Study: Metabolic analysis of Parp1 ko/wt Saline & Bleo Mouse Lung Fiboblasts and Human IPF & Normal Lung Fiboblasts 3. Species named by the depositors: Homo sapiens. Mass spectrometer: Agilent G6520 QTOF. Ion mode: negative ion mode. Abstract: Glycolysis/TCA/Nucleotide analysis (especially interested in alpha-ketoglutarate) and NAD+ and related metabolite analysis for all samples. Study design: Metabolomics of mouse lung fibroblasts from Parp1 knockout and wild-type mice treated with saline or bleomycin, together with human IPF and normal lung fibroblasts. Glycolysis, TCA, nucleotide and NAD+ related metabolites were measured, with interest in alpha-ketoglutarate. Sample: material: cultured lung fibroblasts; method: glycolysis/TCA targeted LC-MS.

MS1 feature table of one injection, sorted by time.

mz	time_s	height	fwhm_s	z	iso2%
299.006	1536	5.7e2	25	-	-
982.413	1536	4.9e2	12	-	-
370.865	1537	5.1e2	13	-	-
310.901	1538	9.4e2	27	-	-
439.875	1538	5.3e2	87	-	-
959.979	1539	1.1e3	40	-	-
380.906	1539	6.2e2	28	-	-
255.819	1539	5.0e2	16	-	-
324.948	1540	7.0e2	8	-	-
194.939	1540	6.1e2	13	-	-
338.987	1541	5.3e2	10	-	-
456.829	1541	4.9e2	6	-	-
292.891	1542	1.3e3	56	-	-
196.903	1542	6.4e2	23	-	-
397.862	1542	6.1e2	34	-	-
909.055	1543	5.9e2	95	-	-
287.911	1544	8.5e2	95	-	-
709.941	1544	6.0e2	43	-	-
329.920	1545	9.5e2	42	-	-
1080.008	1545	7.3e2	49	-	-
261.058	1546	1.2e3	108	-	-
272.883	1546	1.0e3	34	-	-
311.906	1547	8.6e2	9	-	-
173.077	1547	5.8e2	23	-	-
284.264	1547	5.6e2	30	-	-
134.894	1547	5.3e2	49	-	-
338.996	1547	5.2e2	7	-	-
325.010	1547	4.9e2	23	-	-
235.179	1547	4.8e2	8	-	-
208.070	1548	5.7e2	12	-	-
176.979	1548	5.4e2	19	-	-
474.844	1549	5.7e2	10	-	-
171.136	1550	5.0e2	22	-	-
487.288	1550	4.9e2	5	-	-
728.992	1552	5.9e2	59	-	-
143.105	1552	5.4e2	15	-	-
297.821	1552	5.3e2	13	-	-
324.948	1553	6.5e2	7	-	-
129.091	1553	4.9e2	25	-	-
337.897	1554	1.1e3	31	-	-
